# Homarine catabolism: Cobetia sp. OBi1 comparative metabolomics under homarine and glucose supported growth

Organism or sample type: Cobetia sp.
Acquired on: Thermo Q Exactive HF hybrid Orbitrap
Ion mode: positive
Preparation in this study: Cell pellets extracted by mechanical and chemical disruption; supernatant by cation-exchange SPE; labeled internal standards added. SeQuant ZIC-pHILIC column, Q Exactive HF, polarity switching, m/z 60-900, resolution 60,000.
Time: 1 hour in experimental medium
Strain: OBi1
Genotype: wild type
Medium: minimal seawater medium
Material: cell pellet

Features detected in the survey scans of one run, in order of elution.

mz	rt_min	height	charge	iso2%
140.143	1.93	9.0e3	-	-
153.102	1.93	7.7e3	-	-
219.113	1.95	2.9e4	-	-
111.067	1.95	2.7e4	-	-
123.081	1.95	2.0e4	-	-
275.233	1.95	1.9e4	-	-
327.201	1.95	1.9e4	-	-
347.243	1.95	1.5e4	-	-
368.098	1.95	1.4e4	-	-
231.251	1.95	9.8e3	-	-
156.081	1.95	9.6e3	-	-
251.223	1.95	9.0e3	-	-
202.087	1.96	1.6e4	-	-
318.300	1.96	1.1e4	-	-
67.042	1.96	8.2e3	-	-
182.191	1.96	7.8e3	-	-
283.175	1.98	3.6e4	-	-
108.058	1.98	1.1e4	-	-
438.379	1.98	1.0e4	-	-
482.405	1.98	9.9e3	-	-
186.185	1.98	7.9e3	-	-
228.232	2.00	7.7e3	-	-
192.160	2.02	2.7e4	-	-
125.096	2.02	1.4e4	-	-
137.060	2.02	1.1e4	-	-
196.097	2.04	7.1e4	-	-
143.107	2.04	2.8e4	-	-
195.081	2.04	1.6e4	-	-
130.065	2.04	1.2e4	-	-
400.888	2.04	1.1e4	-	-
256.176	2.05	9.3e4	1	-
343.296	2.05	3.1e4	1	-
248.186	2.05	2.9e4	-	-
136.076	2.05	2.8e4	-	-
167.107	2.05	2.7e4	-	-
185.117	2.05	1.1e4	-	-
152.107	2.05	8.4e3	-	-
397.912	2.05	8.0e3	-	-
217.155	2.07	8.6e3	-	-
101.108	2.07	7.9e3	-	-
99.100	2.09	7.8e3	-	-
236.074	2.10	9.7e3	-	-
210.106	2.10	9.2e3	-	-
141.091	2.10	8.3e3	-	-
198.149	2.12	2.6e4	-	-
296.141	2.12	1.7e4	-	-
216.160	2.12	1.6e4	-	-
261.217	2.12	1.3e4	-	-
279.019	2.12	9.5e3	-	-
78.956	2.12	8.4e3	-	-
166.059	2.12	8.3e3	-	-
335.978	2.14	1.4e4	-	-
344.207	2.14	9.7e3	-	-
339.088	2.14	9.5e3	-	-
332.186	2.14	9.3e3	-	-
384.146	2.14	8.5e3	-	-
117.111	2.14	8.0e3	-	-
218.212	2.14	7.8e3	-	-
237.123	2.16	2.6e4	-	-
384.359	2.16	1.2e4	-	-
318.028	2.16	1.0e4	-	-
294.952	2.16	1.0e4	-	-
139.087	2.16	9.2e3	-	-
475.298	2.16	8.8e3	-	-
359.208	2.16	8.6e3	-	-
492.405	2.16	8.2e3	-	-
350.218	2.16	7.7e3	-	-
240.181	2.17	2.6e4	-	-
273.090	2.17	1.7e4	-	-
133.086	2.17	1.4e4	-	-
204.124	2.19	1.2e4	-	-
360.181	2.19	9.7e3	-	-
288.944	2.19	9.3e3	-	-
336.326	2.19	8.5e3	-	-
138.091	2.21	9.3e4	-	-
141.066	2.21	4.5e4	-	-
463.229	2.21	1.4e4	-	-
406.171	2.21	1.4e4	-	-
306.181	2.21	9.6e3	-	-
429.016	2.21	8.8e3	-	-
361.113	2.23	1.7e4	-	-
443.032	2.23	8.9e3	-	-
285.200	2.24	4.0e4	-	-
409.166	2.24	3.6e4	-	-
261.121	2.24	3.3e4	-	-
181.026	2.24	2.9e4	-	-
363.075	2.24	2.6e4	-	-
308.207	2.24	1.8e4	-	-
386.151	2.24	1.6e4	-	-
300.192	2.24	1.3e4	-	-
297.192	2.24	1.3e4	-	-
182.093	2.24	1.1e4	-	-
147.055	2.26	5.7e4	-	-
203.139	2.26	5.0e4	-	-
229.155	2.26	4.7e4	-	-
280.176	2.26	3.7e4	-	-
315.158	2.26	3.0e4	-	-
254.150	2.26	2.9e4	-	-
138.066	2.26	2.8e4	-	-
227.139	2.26	2.1e4	-	-
184.133	2.26	2.1e4	-	-
243.080	2.26	2.0e4	-	-
256.166	2.26	2.0e4	-	-
229.064	2.26	2.0e4	-	-
123.081	2.26	1.7e4	-	-
258.279	2.26	1.6e4	-	-
245.139	2.26	1.6e4	-	-
227.176	2.26	1.6e4	-	-
165.139	2.26	1.2e4	-	-
85.040	2.26	1.2e4	-	-
384.403	2.26	1.2e4	-	-
316.285	2.26	1.1e4	-	-
139.075	2.26	8.3e3	-	-
134.081	2.28	8.5e4	-	-
315.191	2.28	8.4e4	-	-
196.155	2.28	6.9e4	-	-
283.123	2.28	6.1e4	-	-
215.139	2.28	5.6e4	-	-
267.145	2.28	5.6e4	-	-
301.121	2.28	5.6e4	-	-
152.071	2.28	5.3e4	-	-
90.055	2.28	5.0e4	-	-
231.080	2.28	4.5e4	-	-
328.165	2.28	4.1e4	-	-
124.076	2.28	3.5e4	-	-
233.150	2.28	3.3e4	-	-
166.086	2.28	3.3e4	-	-
116.071	2.28	3.0e4	-	-
217.107	2.28	2.9e4	-	-
89.060	2.28	2.8e4	-	-
259.075	2.28	2.5e4	-	-
120.081	2.28	2.1e4	-	-
286.176	2.28	2.1e4	-	-
187.144	2.28	1.9e4	-	-
155.107	2.28	1.4e4	-	-
228.123	2.28	1.4e4	-	-
197.128	2.28	1.3e4	-	-
200.128	2.28	1.2e4	-	-
139.087	2.28	1.1e4	-	-
186.113	2.28	1.1e4	-	-
160.097	2.28	1.0e4	-	-
192.096	2.30	9.6e4	-	-
188.128	2.30	8.5e4	-	-
360.248	2.30	8.4e4	1	-
670.372	2.30	7.8e4	1	-
233.186	2.30	7.4e4	-	-
247.167	2.30	6.7e4	-	-
249.090	2.30	6.7e4	-	-
142.123	2.30	4.5e4	-	-
313.178	2.30	3.7e4	-	-
189.123	2.30	3.2e4	-	-
315.301	2.30	3.0e4	-	-
271.072	2.30	2.8e4	-	-
358.236	2.30	2.7e4	-	-
154.086	2.30	2.6e4	-	-
676.249	2.30	2.5e4	-	-
277.086	2.30	2.2e4	-	-
147.080	2.30	1.3e4	-	-
211.108	2.30	1.2e4	-	-
172.097	2.30	1.2e4	-	-
152.107	2.30	1.1e4	-	-
165.113	2.30	1.1e4	-	-
198.113	2.30	1.0e4	-	-
230.248	2.31	6.7e4	1	-
647.296	2.31	3.7e4	1	-
139.050	2.31	2.1e4	-	-
330.264	2.31	1.9e4	-	-
219.098	2.31	1.7e4	-	-
208.155	2.31	9.9e3	-	-
148.097	2.31	9.4e3	-	-
194.118	2.33	8.2e4	-	-
198.124	2.33	1.4e4	-	-
135.048	2.33	1.2e4	-	-
185.128	2.33	1.0e4	-	-
139.018	2.35	1.3e4	-	-
251.223	2.37	1.3e4	-	-
277.890	2.37	9.4e3	-	-
250.051	2.38	3.4e4	-	-
105.954	2.38	3.0e4	-	-
456.884	2.38	1.2e4	-	-
199.049	2.38	9.5e3	-	-
82.066	2.38	9.4e3	-	-
208.181	2.38	9.2e3	-	-
85.051	2.38	8.4e3	-	-
86.084	2.38	8.1e3	-	-
225.207	2.40	9.6e4	1	-
127.073	2.40	8.5e4	-	-
298.097	2.40	7.5e4	1	-
112.062	2.40	6.2e4	-	-
164.007	2.40	5.3e4	-	-
130.967	2.40	4.0e4	-	-
442.869	2.40	2.9e4	-	-
62.982	2.40	2.2e4	-	-
189.020	2.40	2.2e4	-	-
400.888	2.40	1.5e4	-	-
236.073	2.40	1.4e4	-	-
423.183	2.40	1.4e4	-	-
120.056	2.40	1.4e4	-	-
193.095	2.40	1.4e4	-	-
94.046	2.40	1.3e4	-	-
445.165	2.40	1.1e4	-	-
245.096	2.40	9.9e3	-	-
126.074	2.40	9.1e3	-	-
150.017	2.40	8.8e3	-	-
367.952	2.40	8.7e3	-	-
101.108	2.40	8.6e3	-	-
117.139	2.40	8.4e3	-	-
136.112	2.40	8.2e3	-	-
103.956	2.42	6.3e4	-	-
219.899	2.42	3.7e4	-	-
132.965	2.42	2.3e4	-	-
254.938	2.42	2.2e4	-	-
279.951	2.42	1.1e4	-	-
341.919	2.42	1.0e4	-	-
164.136	2.42	9.4e3	-	-
227.060	2.42	8.9e3	-	-
140.986	2.42	8.8e3	-	-
210.058	2.42	8.7e3	-	-
241.943	2.42	7.9e3	-	-
111.067	2.43	3.6e4	-	-
128.954	2.43	3.4e4	-	-
145.979	2.43	3.0e4	-	-
147.977	2.43	1.4e4	-	-
188.024	2.43	1.1e4	-	-
458.883	2.43	9.5e3	-	-
154.947	2.43	9.5e3	-	-
328.842	2.43	8.4e3	-	-
322.848	2.45	9.4e4	-	-
151.012	2.45	9.0e4	-	-
252.940	2.45	9.0e4	-	-
413.988	2.45	5.5e4	-	-
357.968	2.45	4.2e4	-	-
397.974	2.45	3.3e4	-	-
239.944	2.45	3.2e4	-	-
444.867	2.45	2.8e4	-	-
123.081	2.45	1.6e4	-	-
207.019	2.45	1.3e4	-	-
176.024	2.45	1.2e4	-	-
456.027	2.45	1.1e4	-	-
129.066	2.45	1.1e4	-	-
732.549	2.45	8.2e3	-	-
250.942	2.47	9.4e4	-	-
194.887	2.47	2.7e4	-	-
359.966	2.47	2.1e4	-	-
341.872	2.47	1.3e4	-	-
277.952	2.47	1.3e4	-	-
140.143	2.47	1.3e4	-	-
234.912	2.47	1.2e4	-	-
191.024	2.47	1.2e4	-	-
177.045	2.47	9.9e3	-	-
236.910	2.47	9.5e3	-	-
128.144	2.47	9.0e3	-	-
326.844	2.48	5.4e4	-	-
237.946	2.48	3.7e4	-	-
221.897	2.48	3.5e4	-	-
192.888	2.48	3.4e4	-	-
500.922	2.48	1.4e4	-	-
114.067	2.48	1.1e4	-	-
339.874	2.48	1.1e4	-	-
120.091	2.48	1.0e4	-	-
474.894	2.48	9.8e3	-	-
370.963	2.50	2.0e4	-	-
152.949	2.50	1.8e4	-	-
191.018	2.50	1.2e4	-	-
429.016	2.52	1.3e4	-	-
502.920	2.52	1.2e4	-	-
78.956	2.52	1.1e4	-	-
753.547	2.52	9.6e3	-	-
114.128	2.52	9.6e3	-	-
101.116	2.52	8.6e3	-	-
117.111	2.52	7.9e3	-	-
372.961	2.53	1.4e4	-	-
176.139	2.53	1.3e4	-	-
117.066	2.53	9.6e3	-	-
356.938	2.53	9.6e3	-	-
396.110	2.53	8.8e3	-	-
223.896	2.53	8.8e3	-	-
170.970	2.53	8.7e3	-	-
228.232	2.53	8.2e3	-	-
217.089	2.53	8.1e3	-	-
405.024	2.53	7.7e3	-	-
123.080	2.55	1.6e4	-	-
121.040	2.55	1.2e4	-	-
443.032	2.55	1.0e4	-	-
126.128	2.55	1.0e4	-	-
627.319	2.55	7.9e3	-	-
339.921	2.57	2.0e4	-	-
279.890	2.57	1.4e4	-	-
234.185	2.57	8.6e3	-	-
182.190	2.57	8.0e3	-	-
161.092	2.58	2.6e4	-	-
166.059	2.58	1.2e4	-	-
136.112	2.58	7.8e3	-	-
120.066	2.60	1.6e4	-	-
150.027	2.60	9.7e3	-	-
148.073	2.60	9.7e3	-	-
411.989	2.62	1.0e5	-	-
202.217	2.62	1.6e4	-	-
171.138	2.62	8.4e3	-	-
400.992	2.63	4.2e4	-	-
386.976	2.63	2.1e4	-	-
84.045	2.63	9.4e3	-	-
272.258	2.63	8.0e3	-	-
398.994	2.65	9.3e4	-	-
384.978	2.65	4.1e4	-	-
113.046	2.65	1.1e4	-	-
171.186	2.65	9.7e3	-	-
335.164	2.65	9.4e3	-	-
738.529	2.65	8.9e3	-	-
123.100	2.65	8.4e3	-	-
146.060	2.67	1.8e4	-	-
287.062	2.67	1.5e4	-	-
245.096	2.67	8.3e3	-	-
107.090	2.67	7.8e3	-	-
482.405	2.69	1.0e4	-	-
336.326	2.69	8.8e3	-	-
199.217	2.69	8.2e3	-	-
291.272	2.69	8.2e3	-	-
101.116	2.70	8.1e3	-	-
123.081	2.72	1.7e4	-	-
117.139	2.72	8.7e3	-	-
115.069	2.74	2.1e4	-	-
90.111	2.75	8.2e3	-	-
399.972	2.77	1.5e4	-	-
432.035	2.77	9.4e3	-	-
149.117	2.77	8.8e3	-	-
430.036	2.80	1.7e4	-	-
692.519	2.80	8.1e3	-	-
312.910	2.82	1.2e4	-	-
384.403	2.82	1.1e4	-	-
139.096	2.82	8.8e3	-	-
199.049	2.82	8.6e3	-	-
117.111	2.82	7.8e3	-	-
126.103	2.82	7.7e3	-	-
226.180	2.84	8.5e3	-	-
122.060	2.86	8.3e3	-	-
244.191	2.86	8.1e3	-	-
180.102	2.87	9.8e3	-	-
151.087	2.87	8.7e3	-	-
318.191	2.87	8.1e3	-	-
412.993	2.87	7.9e3	-	-
250.094	2.89	1.5e4	-	-
526.431	2.89	7.7e3	-	-
168.096	2.91	5.4e4	-	-
153.091	2.91	9.5e3	-	-
356.938	2.91	8.4e3	-	-
408.369	2.91	7.9e3	-	-
265.080	2.92	1.8e4	-	-
170.093	2.94	5.1e4	-	-
520.355	2.94	1.2e4	-	-
306.191	2.94	9.5e3	-	-
476.168	2.94	9.2e3	-	-
183.149	2.96	9.0e3	-	-
101.108	2.96	8.7e3	-	-
294.164	2.96	8.2e3	-	-
312.229	2.97	1.0e4	-	-
130.065	3.01	8.7e3	-	-
67.030	3.01	7.8e3	-	-
175.039	3.03	3.4e4	-	-
131.075	3.04	3.7e4	-	-
123.081	3.04	1.7e4	-	-
403.025	3.04	1.5e4	-	-
285.098	3.04	1.4e4	-	-
148.097	3.06	1.7e4	-	-
189.123	3.06	1.1e4	-	-
384.358	3.06	9.3e3	-	-
482.405	3.06	9.1e3	-	-
216.066	3.08	1.3e4	-	-
249.091	3.08	1.1e4	-	-
291.106	3.11	1.4e4	-	-
211.108	3.11	9.1e3	-	-
287.105	3.14	5.5e4	-	-
309.116	3.14	1.1e4	-	-
188.128	3.14	1.0e4	-	-
180.102	3.21	8.8e3	-	-
197.103	3.23	1.3e4	-	-
165.114	3.26	9.9e3	-	-
140.082	3.31	1.9e4	-	-
155.063	3.31	1.9e4	-	-
182.191	3.31	9.0e3	-	-
90.111	3.33	8.1e3	-	-
99.100	3.33	8.0e3	-	-
259.075	3.36	1.1e4	-	-
168.066	3.38	2.3e4	-	-
120.056	3.38	1.5e4	-	-
122.060	3.38	1.0e4	-	-
274.033	3.38	8.0e3	-	-
172.081	3.38	7.8e3	-	-
456.027	3.38	7.7e3	-	-
154.123	3.40	8.2e3	-	-
150.078	3.41	1.8e4	-	-
215.139	3.41	1.4e4	-	-
310.044	3.41	1.1e4	-	-
112.112	3.41	9.3e3	-	-
526.431	3.41	9.2e3	-	-
126.128	3.41	9.2e3	-	-
125.079	3.45	3.7e4	-	-
107.967	3.45	1.9e4	-	-
189.095	3.45	1.2e4	-	-
251.223	3.45	1.1e4	-	-
